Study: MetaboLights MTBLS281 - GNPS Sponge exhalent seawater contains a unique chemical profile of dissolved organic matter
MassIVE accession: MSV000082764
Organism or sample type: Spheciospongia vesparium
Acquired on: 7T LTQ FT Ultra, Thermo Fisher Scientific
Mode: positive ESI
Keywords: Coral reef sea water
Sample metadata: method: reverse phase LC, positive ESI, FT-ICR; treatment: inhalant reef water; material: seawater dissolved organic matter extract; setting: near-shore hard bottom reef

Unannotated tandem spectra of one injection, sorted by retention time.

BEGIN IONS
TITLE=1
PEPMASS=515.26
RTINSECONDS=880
338.9076 25
378.0873 24
387.2750 43
427.1093 42
436.2805 21
439.3038 21
443.1207 36
451.2831 53
452.3513 39
453.3016 39
455.2188 37
461.1489 74
469.1655 119
470.2004 58
471.3132 89
479.0949 293
480.2515 24
486.5161 28
487.4223 35
496.1890 34
497.1309 999
498.1157 123
END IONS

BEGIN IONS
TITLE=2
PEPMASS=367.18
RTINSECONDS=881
251.1246 21
279.1758 24
284.2278 37
289.1013 28
293.2385 20
303.1922 83
305.1875 41
307.0547 33
313.1495 42
321.0847 146
322.2509 33
323.1979 32
324.1433 22
325.0468 23
331.1049 189
332.1278 34
335.0499 29
339.1528 40
348.1489 102
349.1237 999
350.1135 116
END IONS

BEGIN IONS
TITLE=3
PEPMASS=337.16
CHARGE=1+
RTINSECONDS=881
209.1951 25
231.1195 32
235.0859 25
247.2699 24
257.2127 22
259.1870 35
273.1373 46
277.1426 50
279.1896 22
291.0879 163
291.9760 35
293.1223 59
294.1384 23
294.9567 24
301.0471 201
305.1776 45
309.0194 56
319.0985 999
319.9630 50
END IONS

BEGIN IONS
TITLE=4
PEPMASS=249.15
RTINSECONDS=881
144.9564 28
148.9982 30
150.9224 20
161.1562 32
175.0697 50
179.0379 25
185.1189 46
187.0579 35
189.0696 108
191.0092 20
193.0323 53
203.0574 230
205.0146 48
207.0751 89
213.0490 118
217.0661 34
221.0703 86
231.0580 999
232.0333 42
234.0686 23
END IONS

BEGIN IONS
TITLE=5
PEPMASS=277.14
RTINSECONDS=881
149.0191 28
177.0027 26
187.1000 43
189.0818 38
199.1949 51
203.0762 54
213.1866 45
215.1449 42
217.1408 120
219.0418 42
221.0334 43
231.0893 182
231.9897 26
233.1472 112
235.1436 92
241.0479 115
245.0442 30
249.2429 87
259.0800 999
260.0506 45
262.0474 33
277.1438 131
END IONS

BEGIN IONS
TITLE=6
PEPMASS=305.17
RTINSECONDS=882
151.1068 27
189.0369 33
203.0519 27
207.0903 216
221.0367 43
231.0728 40
241.3051 50
243.1476 44
245.1322 67
247.0634 73
249.0413 50
251.1501 33
259.1369 132
261.1542 43
263.0408 42
269.0886 79
273.1594 25
277.1011 77
286.1783 31
287.0840 999
287.9095 35
305.1682 68
END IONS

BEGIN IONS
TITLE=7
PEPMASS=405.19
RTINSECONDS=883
299.1761 28
317.1800 37
329.1415 22
333.1233 23
341.1659 55
343.1095 83
345.0563 53
351.1804 65
359.0832 122
360.0927 49
361.0543 99
363.0702 29
369.0840 248
372.9641 36
377.1857 57
387.0652 999
388.1145 42
END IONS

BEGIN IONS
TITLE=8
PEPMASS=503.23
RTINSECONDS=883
343.1518 23
401.0600 25
411.1176 26
413.2755 27
423.1824 41
425.2330 31
429.1836 35
431.2105 32
438.8270 25
439.3613 66
440.8409 22
441.3434 44
443.0283 30
449.2716 41
457.0943 107
458.1130 60
459.1751 100
467.2064 197
471.1860 54
473.1107 27
485.0639 999
486.0992 93
END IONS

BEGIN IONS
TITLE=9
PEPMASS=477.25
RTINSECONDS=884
323.0845 34
331.1296 25
349.1802 71
403.1674 29
405.2365 31
413.0717 70
415.1082 32
417.2264 58
430.9903 180
432.1199 48
433.2130 68
435.1420 32
440.1059 29
441.1300 291
442.0660 50
445.2683 25
447.2784 42
449.2234 72
450.4202 39
458.2324 193
459.1458 999
460.0736 158
END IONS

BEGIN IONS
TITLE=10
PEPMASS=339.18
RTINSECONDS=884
239.0906 23
251.0221 24
261.0477 25
265.0966 31
275.2905 43
277.1566 33
278.9549 53
281.2344 46
285.0404 44
293.1310 127
294.0602 31
295.1115 63
297.1214 58
303.0580 160
304.1444 22
307.1526 48
311.2433 56
321.1080 999
322.0545 90
END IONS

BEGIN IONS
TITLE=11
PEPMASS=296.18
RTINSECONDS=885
139.0460 36
206.9592 49
219.2659 33
225.1949 36
236.0902 107
237.1711 58
237.9956 79
240.1044 53
249.2926 38
250.0577 390
251.0947 104
252.0912 109
252.9881 93
260.1041 129
261.0359 494
264.0060 69
268.0291 133
269.1050 75
278.0580 999
279.0155 817
281.2795 54
282.1392 35
END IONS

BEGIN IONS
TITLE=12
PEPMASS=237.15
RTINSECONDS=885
82.9875 35
133.0076 35
134.9726 53
136.9851 33
153.0849 45
158.9953 451
161.0651 33
162.9898 93
173.0226 67
177.0206 276
178.9996 57
181.0097 110
189.0464 26
191.0297 295
193.0475 25
195.0321 125
201.1941 88
204.9461 28
207.1942 27
209.1323 69
219.0388 999
219.8974 26
END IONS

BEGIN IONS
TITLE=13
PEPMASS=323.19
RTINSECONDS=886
222.9765 23
235.2621 92
237.2033 20
241.2030 26
245.2897 32
249.0765 29
253.1223 20
259.1088 51
261.0796 31
263.0598 93
265.0294 65
267.1806 22
269.0541 31
277.0085 141
278.1748 32
279.1620 39
281.0043 33
287.0338 205
295.1173 50
305.1427 999
305.9759 46
END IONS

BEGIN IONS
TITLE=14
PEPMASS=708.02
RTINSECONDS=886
437.1259 41
544.0311 44
562.7003 32
589.1379 34
609.1814 40
627.3607 87
645.9719 54
647.0658 47
661.3674 49
662.1497 89
663.3026 151
664.3371 100
671.0355 161
672.0323 157
672.5549 65
673.0911 104
675.0785 55
686.0707 41
689.1469 697
690.1720 999
691.5070 32
698.6370 56
END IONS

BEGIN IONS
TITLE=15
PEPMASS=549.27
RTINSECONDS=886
353.2148 21
421.3348 41
453.3239 22
467.0956 27
468.2074 23
475.1790 23
477.2390 33
485.1385 70
487.2557 44
489.1896 32
495.1002 61
503.0031 64
504.2025 34
505.1851 53
513.1320 189
514.1553 41
518.2517 24
521.2338 30
521.9080 42
530.1055 88
531.0361 999
531.9674 165
END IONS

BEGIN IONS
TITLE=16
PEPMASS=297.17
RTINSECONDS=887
163.0865 22
197.0506 23
213.0237 27
215.1583 28
219.1631 27
223.0715 60
233.1275 29
235.1449 29
237.0729 130
242.9212 35
251.0864 213
253.0583 77
254.0810 29
255.0987 67
261.1224 169
262.0990 22
264.9866 62
269.1653 142
278.1198 47
279.0770 999
280.0781 72
281.9539 26
END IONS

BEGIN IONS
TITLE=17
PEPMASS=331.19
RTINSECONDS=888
180.0950 42
217.1575 22
225.1498 27
239.1439 23
243.1370 25
247.2620 23
253.1159 32
257.1493 36
267.1708 99
269.1641 36
271.0693 94
272.9335 24
275.0809 25
285.1000 158
285.9406 56
287.0920 71
288.9572 51
295.1574 149
299.1355 203
303.1417 154
313.0776 999
314.0715 39
END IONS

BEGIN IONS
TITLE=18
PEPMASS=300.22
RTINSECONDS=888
144.1561 53
162.1099 29
241.0803 999
254.2197 38
254.9669 21
257.1532 26
264.1132 25
265.1057 39
272.1324 25
282.0889 313
283.0626 145
END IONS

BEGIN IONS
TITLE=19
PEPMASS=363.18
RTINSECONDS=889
281.2701 20
289.1721 25
299.1177 59
301.2015 42
302.8928 42
309.0934 25
316.0286 21
317.0495 143
318.2044 31
319.1286 38
327.0914 166
331.1617 31
335.0891 49
344.2071 122
345.1545 999
346.0651 105
END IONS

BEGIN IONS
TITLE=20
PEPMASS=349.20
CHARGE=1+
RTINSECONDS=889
249.1842 26
257.1977 20
269.2422 20
271.1248 22
275.0782 21
285.1355 59
287.0280 25
289.1401 64
291.1761 21
295.0811 31
303.1459 181
304.0712 32
305.0947 41
313.0850 170
320.9866 30
330.1049 51
331.1248 999
332.0512 70
END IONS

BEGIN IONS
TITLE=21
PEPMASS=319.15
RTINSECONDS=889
192.1682 38
203.0896 25
217.1399 26
219.1364 26
241.2191 39
245.0540 42
255.1014 66
257.1447 39
259.2001 80
261.0952 23
265.2924 22
273.1780 215
274.1248 26
275.3015 75
277.0766 54
283.0733 154
291.0749 77
301.0988 999
END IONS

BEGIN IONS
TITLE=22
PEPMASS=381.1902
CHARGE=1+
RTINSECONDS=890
277.3317 37
281.1306 36
293.0624 30
301.1194 40
303.2459 51
305.1989 33
317.1417 64
318.1487 29
319.2031 42
321.3444 70
323.1393 58
335.0341 150
336.0846 89
337.2620 104
338.2279 31
345.1012 138
346.1960 35
349.1329 45
353.2049 34
363.0499 999
364.0620 113
381.1893 33
END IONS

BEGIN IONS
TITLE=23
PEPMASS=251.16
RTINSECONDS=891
151.1398 23
163.1573 27
164.9170 23
177.1021 44
181.0080 23
187.0960 50
189.1969 35
191.1024 86
193.0543 24
195.0675 51
205.0794 219
207.0661 67
209.1340 70
214.9880 90
221.2247 32
223.1662 73
233.0142 999
234.0564 26
END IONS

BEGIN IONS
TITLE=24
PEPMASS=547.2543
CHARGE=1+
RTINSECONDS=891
417.0824 27
419.1503 80
483.0822 31
484.2294 24
485.2061 93
487.2705 50
493.0956 41
501.1213 121
503.1816 39
510.3166 24
511.1003 132
511.9608 89
515.1083 26
515.9088 23
529.0181 999
530.0590 116
537.9542 22
END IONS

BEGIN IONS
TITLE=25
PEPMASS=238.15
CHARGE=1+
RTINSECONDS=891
131.0294 26
135.9292 38
150.1325 35
159.0710 144
160.0695 549
162.1087 47
163.0222 51
164.0541 86
174.0478 64
176.0596 23
178.0243 257
181.0389 62
181.9306 128
190.1152 29
192.1265 228
193.0546 25
195.9622 82
202.1895 70
210.0162 107
220.0617 999
220.9600 71
222.9994 39
END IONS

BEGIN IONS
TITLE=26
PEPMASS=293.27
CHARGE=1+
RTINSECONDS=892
174.9426 24
219.0947 566
220.1647 999
229.2109 33
231.1627 32
233.1299 83
235.1985 29
237.0000 34
247.1366 139
249.1980 64
251.1129 41
257.0604 123
261.1139 26
263.1866 26
265.0938 164
275.0979 833
END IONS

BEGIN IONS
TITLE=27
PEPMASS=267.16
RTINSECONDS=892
160.9196 27
175.1610 20
179.1846 27
185.1340 65
189.0803 72
193.1362 48
203.1032 123
207.0397 105
208.9857 65
211.0625 80
221.0903 135
224.0837 22
225.2319 59
231.0263 124
235.0742 22
237.0811 23
239.0924 95
248.9809 999
250.0149 50
252.0897 26
END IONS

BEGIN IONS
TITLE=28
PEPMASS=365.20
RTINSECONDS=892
287.2191 33
290.8843 27
301.0651 70
303.0562 40
305.0698 64
311.2549 43
319.0801 158
320.1964 58
321.1618 21
329.1185 168
333.0860 25
337.1483 29
346.2126 148
347.0907 999
348.1344 93
END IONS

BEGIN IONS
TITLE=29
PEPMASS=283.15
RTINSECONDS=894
123.0024 31
181.0025 38
207.0677 39
213.1626 29
221.1699 26
223.0669 172
225.0637 140
227.2195 32
229.1095 27
237.0113 97
239.1207 46
241.1157 49
247.0439 105
251.0166 27
255.1948 38
265.0403 999
END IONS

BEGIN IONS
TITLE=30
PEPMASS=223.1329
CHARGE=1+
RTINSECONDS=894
139.0746 26
148.9994 61
159.1176 25
161.1699 27
163.0416 105
165.1330 20
176.9733 113
179.0266 28
181.0275 54
187.1121 29
195.0658 51
204.9734 999
END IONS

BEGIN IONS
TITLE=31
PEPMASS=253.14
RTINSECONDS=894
150.9956 23
164.9330 26
178.9962 24
193.1842 63
193.9891 24
195.0891 22
197.0862 82
207.0619 192
208.1880 23
209.1502 44
211.0815 74
217.1587 74
225.0311 104
234.1014 30
234.9834 999
235.9412 38
END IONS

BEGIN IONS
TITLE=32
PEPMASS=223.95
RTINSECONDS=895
122.9380 35
135.1693 29
149.0880 75
153.1370 36
159.0421 42
162.9788 174
163.9375 51
164.9755 125
166.9185 43
177.0202 162
178.0802 75
181.0352 118
181.9829 44
182.9737 42
186.9012 32
195.1243 111
196.0857 56
205.0158 999
206.0821 512
206.9362 46
208.1541 40
209.2409 29
END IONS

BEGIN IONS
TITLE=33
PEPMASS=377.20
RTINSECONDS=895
231.0835 23
291.3619 21
299.1663 24
313.0788 115
315.0428 24
317.0120 47
323.1828 24
331.0515 122
332.1584 48
333.1635 62
335.1352 27
341.1321 145
344.9843 36
358.1938 66
359.1049 999
360.0807 71
END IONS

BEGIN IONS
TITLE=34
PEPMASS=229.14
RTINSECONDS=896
143.1013 38
145.1017 27
147.0441 38
159.0838 31
169.0668 34
170.9978 29
173.1283 75
183.1506 105
185.0766 61
187.0538 146
193.1956 30
201.1033 217
211.0052 999
211.9101 38
214.1133 34
END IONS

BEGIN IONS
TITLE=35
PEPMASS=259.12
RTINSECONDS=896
154.9208 284
168.9410 28
171.0058 23
173.0237 161
175.1263 29
185.1223 28
196.9205 27
199.0933 72
200.0914 36
201.0243 42
203.2102 41
213.0518 221
215.0768 49
217.1896 115
226.9120 43
228.9873 32
231.0583 181
232.0097 24
240.1375 118
240.9008 999
242.1727 67
259.1206 124
END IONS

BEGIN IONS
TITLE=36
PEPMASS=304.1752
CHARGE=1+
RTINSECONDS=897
177.1946 73
203.2593 56
229.2843 44
230.0338 49
232.1457 73
240.2222 52
241.2256 45
244.1902 110
247.1544 63
258.0074 183
259.2082 59
259.9978 66
261.1057 62
262.0004 60
268.0588 110
268.8585 59
275.2388 52
276.0491 151
277.1014 46
285.1413 186
286.0953 999
287.0562 292
END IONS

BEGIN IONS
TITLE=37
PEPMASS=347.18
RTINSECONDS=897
202.9833 21
245.0935 20
265.1036 21
269.1729 43
273.1416 28
283.1559 68
285.1794 44
287.1704 89
291.1608 21
293.2706 42
301.0435 197
303.1529 81
311.1057 161
315.0677 27
319.0576 62
328.2117 51
329.0787 999
330.0478 52
END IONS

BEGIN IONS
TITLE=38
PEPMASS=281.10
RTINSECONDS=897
143.9939 32
155.8793 156
190.9627 34
194.9519 180
207.0189 52
217.1545 56
219.0717 44
221.1112 96
225.0911 58
227.0339 37
234.1777 50
235.1068 214
237.1770 56
239.0231 96
245.0798 199
249.1102 34
251.2033 59
252.0611 37
252.9838 107
262.0666 68
263.0491 999
266.1200 34
END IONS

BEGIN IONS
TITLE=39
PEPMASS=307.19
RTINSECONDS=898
189.0438 26
203.1020 21
204.9545 27
207.1084 40
219.2015 36
225.2001 23
229.0831 39
233.1501 23
243.1297 91
245.2584 50
247.1068 63
251.0736 23
261.1236 173
263.1960 55
265.1378 51
271.0372 166
275.1657 23
279.2269 56
288.1286 57
289.0617 999
289.9740 48
END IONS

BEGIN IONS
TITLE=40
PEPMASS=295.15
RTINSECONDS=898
110.9514 45
193.1256 24
203.0949 28
207.1342 34
211.0931 25
218.9608 42
221.1239 51
223.1106 28
231.1585 106
233.1436 42
235.0123 102
237.0749 102
241.0389 30
249.0861 259
251.1741 110
251.9954 30
253.0202 91
259.1264 118
266.9988 99
276.1142 46
277.0413 999
278.0005 73
END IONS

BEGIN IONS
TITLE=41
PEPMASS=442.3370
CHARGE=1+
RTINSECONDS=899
315.1164 22
351.1256 20
371.0518 22
379.0235 56
380.1486 31
381.2856 27
382.1536 24
383.1722 32
396.2070 48
397.1867 77
398.2006 43
399.2890 33
406.1459 105
407.0503 127
414.1802 46
424.1354 447
425.1061 999
END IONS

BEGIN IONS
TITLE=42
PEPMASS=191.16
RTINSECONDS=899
96.8536 28
100.8535 81
104.8997 30
109.0795 46
114.9334 793
116.8496 51
119.0159 46
121.0382 103
131.1295 55
133.0289 42
134.9077 174
145.0344 250
147.9871 53
149.0361 248
150.0079 478
163.1330 434
164.0504 42
168.0462 25
173.0350 999
173.8570 53
175.0556 47
176.0414 25
END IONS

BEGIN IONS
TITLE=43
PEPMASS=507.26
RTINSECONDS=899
343.0464 36
365.0286 25
370.7456 34
379.1057 46
397.2226 27
409.0757 28
415.2864 38
427.3905 28
435.2544 37
436.2310 34
439.1560 30
443.0778 59
445.3393 43
453.2304 93
461.1293 63
462.0404 37
463.1455 149
471.0519 294
472.1975 65
479.0951 45
489.0881 999
490.1926 126
END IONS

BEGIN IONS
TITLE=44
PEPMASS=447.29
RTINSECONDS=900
255.1812 27
273.2024 32
275.1482 29
302.8940 30
305.3031 32
319.0650 45
359.2004 33
367.1770 27
369.1565 33
383.0981 77
385.1187 78
387.0740 42
389.2364 122
393.1425 37
401.0390 156
402.1807 46
403.0947 67
411.1015 234
415.0784 35
419.1601 39
429.1041 999
430.2897 110
END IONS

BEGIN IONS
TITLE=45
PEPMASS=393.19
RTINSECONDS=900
213.1997 26
229.0172 28
265.1333 23
273.1003 29
279.1757 30
291.1448 27
293.1895 27
307.3820 22
311.0982 38
319.1462 51
329.1492 71
331.2084 42
333.2095 56
339.1239 26
347.0492 133
348.1170 58
348.9833 69
357.1028 214
360.9918 52
365.2515 60
375.1329 999
375.9542 63
END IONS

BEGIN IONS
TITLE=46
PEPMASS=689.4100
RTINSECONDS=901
215.1572 34
254.2862 30
401.2632 40
409.0372 39
447.2626 39
487.9124 66
539.0660 57
561.0552 29
573.3668 32
589.2451 35
597.3164 40
609.4791 36
610.2651 45
613.2983 29
625.4093 35
627.4544 30
643.3120 99
645.1869 131
653.1576 277
653.9383 132
671.1841 999
672.2442 183
END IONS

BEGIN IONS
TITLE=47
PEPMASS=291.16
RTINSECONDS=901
161.0320 22
184.9549 23
189.0873 24
211.1064 22
212.9309 35
215.0762 32
227.0039 80
229.1105 44
231.1182 114
233.2689 40
235.2047 34
245.0903 180
246.1189 31
247.0515 74
248.0795 24
249.0838 80
255.0522 96
258.9876 46
263.0468 106
273.0138 999
273.9975 21
276.0304 21
END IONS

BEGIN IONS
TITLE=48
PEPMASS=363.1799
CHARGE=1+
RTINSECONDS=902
133.0204 112
140.1073 41
161.0330 215
167.9462 336
179.0340 957
186.0434 174
281.1777 60
300.1620 96
301.2304 53
302.2688 64
304.2940 39
317.2199 62
318.1292 136
319.0309 150
320.0822 41
321.0632 48
327.1161 98
327.9713 110
328.9634 101
345.1367 443
346.1591 999
347.0518 522
END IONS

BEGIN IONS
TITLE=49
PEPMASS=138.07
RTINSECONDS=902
68.9082 97
80.8958 42
93.0729 99
95.9122 999
96.9409 306
109.9699 357
111.0831 27
119.9655 340
120.9849 116
END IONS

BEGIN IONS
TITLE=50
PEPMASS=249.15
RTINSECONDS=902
132.8535 21
135.0393 25
144.9909 23
146.9237 23
148.9832 41
159.1217 23
161.1185 41
164.8768 35
175.0810 60
185.0143 44
187.1217 28
189.0541 160
190.9044 23
193.0883 76
203.0542 231
204.1390 25
205.0125 47
207.0254 108
213.0995 70
221.0623 93
231.0796 999
232.0421 28
END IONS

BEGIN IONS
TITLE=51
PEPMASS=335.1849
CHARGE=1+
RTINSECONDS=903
207.1812 21
225.0537 23
239.1198 55
247.0760 27
253.0545 25
257.0791 22
263.0622 38
271.1965 70
273.0386 32
275.1290 41
281.2936 143
289.1054 174
291.0836 42
299.0836 185
307.0174 36
316.2287 44
317.0854 999
318.0290 46
335.1806 29
END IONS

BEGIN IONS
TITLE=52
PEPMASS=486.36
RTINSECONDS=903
276.9075 21
295.2937 25
359.3043 29
381.2416 28
388.3898 30
399.1560 25
405.0415 32
422.2705 21
423.1792 65
424.2982 63
426.1407 22
439.8468 26
441.1408 49
442.0806 48
443.3029 52
450.2744 131
451.0185 147
454.1949 28
467.3684 23
468.1816 766
469.0981 999
476.7735 29
END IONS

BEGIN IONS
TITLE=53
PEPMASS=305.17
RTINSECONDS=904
151.0398 25
203.0467 30
204.9708 97
207.1293 53
217.0205 23
221.0330 24
227.1345 28
231.1300 39
235.1896 30
241.1648 83
243.1658 49
245.1565 60
247.1123 39
259.1358 230
261.0331 39
263.0842 50
269.1256 162
273.0320 21
277.2233 53
286.2283 56
287.0631 999
288.0208 87
END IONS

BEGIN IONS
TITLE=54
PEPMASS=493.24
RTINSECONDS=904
207.1129 36
299.2392 24
331.0865 20
347.0174 22
393.4179 22
411.3375 21
423.3082 21
429.1654 40
430.2970 33
430.9961 21
433.1006 23
439.2827 20
447.0792 79
448.9211 59
457.1845 170
458.1273 25
462.1529 20
465.2006 42
474.4282 80
475.1351 999
476.1609 174
484.0355 23
END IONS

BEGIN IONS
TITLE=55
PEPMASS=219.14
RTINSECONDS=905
94.9453 73
119.0150 26
124.9663 264
135.0457 32
137.0192 40
138.9711 58
144.9966 29
146.9725 53
151.1208 57
159.0091 97
161.0145 70
163.0933 64
171.0601 24
173.0166 238
174.9794 65
176.0660 44
176.9899 160
183.0938 68
191.0709 983
201.0603 999
202.1204 37
203.1729 276
END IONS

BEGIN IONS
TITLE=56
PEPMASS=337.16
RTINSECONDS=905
227.2087 21
245.0622 21
259.2121 24
263.0938 23
273.2720 52
275.2215 32
277.2134 81
279.1350 28
283.1757 45
291.0950 122
292.2607 27
293.2237 23
295.0718 22
301.0417 189
305.0414 22
309.1682 48
318.1077 35
319.1000 999
320.0597 66
END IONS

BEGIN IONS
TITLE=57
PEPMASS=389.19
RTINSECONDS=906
187.1780 22
301.0523 32
307.1030 21
309.1064 20
311.2075 52
313.2915 24
325.1146 113
327.0891 51
329.0684 31
335.2047 32
341.2041 21
343.1201 143
343.9840 27
345.2579 107
347.0981 26
353.0484 152
357.1344 79
361.0732 32
371.1148 999
371.9615 87
END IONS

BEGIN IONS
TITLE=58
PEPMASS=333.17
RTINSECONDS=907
203.1468 20
233.1647 28
241.1395 23
249.1443 22
251.2488 26
255.1502 23
259.1621 47
269.1722 77
271.1828 49
273.0520 85
275.1238 24
279.1942 28
287.0761 199
289.1189 52
290.9786 46
297.1035 155
301.1915 32
305.1737 67
315.1255 999
316.2195 24
END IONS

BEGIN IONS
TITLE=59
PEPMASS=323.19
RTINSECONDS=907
215.2273 26
219.0078 20
235.1963 57
245.2143 27
249.0838 53
259.1212 45
263.0968 112
265.1363 44
267.0379 26
269.0742 35
277.1736 188
279.2182 49
281.3536 21
287.0925 172
291.1606 57
295.1632 64
305.0520 999
306.1918 43
END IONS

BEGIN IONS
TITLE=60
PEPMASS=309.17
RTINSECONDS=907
151.0254 24
207.2652 23
221.1429 22
225.2274 22
231.0674 34
234.9221 34
237.1753 22
245.1791 51
247.1377 60
249.0931 76
251.0777 35
263.0757 175
264.2194 28
265.1684 59
266.0703 32
267.1424 43
273.0732 194
277.0742 28
281.0913 71
290.0851 79
291.0256 999
292.1942 49
END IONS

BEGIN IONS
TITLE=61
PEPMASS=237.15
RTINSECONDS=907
137.1534 34
149.0163 36
150.9064 28
153.0172 47
158.9833 116
162.9479 60
167.1904 29
173.0781 55
175.1314 60
177.0681 215
179.1095 40
181.0554 120
190.9978 290
193.0968 31
194.1274 39
195.0478 94
201.1211 82
204.8456 26
209.0184 164
219.0800 999
219.8654 34
222.2691 33
END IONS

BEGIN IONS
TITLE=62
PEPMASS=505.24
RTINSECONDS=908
265.0077 138
309.2557 36
379.3280 176
380.3356 158
385.2662 34
395.0512 40
423.1842 29
430.9886 29
433.3552 22
441.2950 112
442.0819 27
443.2916 79
444.3061 40
445.1718 94
451.1935 45
459.1460 75
460.2237 34
461.2737 80
469.1540 282
470.2198 26
487.1703 999
488.1161 80
END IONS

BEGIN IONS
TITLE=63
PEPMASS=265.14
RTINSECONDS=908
119.1365 24
159.1229 28
167.1150 22
172.9678 22
177.1644 55
187.0365 65
191.1475 49
193.1838 34
200.9857 73
203.0744 39
205.0164 125
206.9588 35
209.0374 54
219.1192 222
221.0276 27
223.1310 65
229.0815 152
233.2132 34
237.0878 91
247.0704 999
248.0764 42
250.1273 30
END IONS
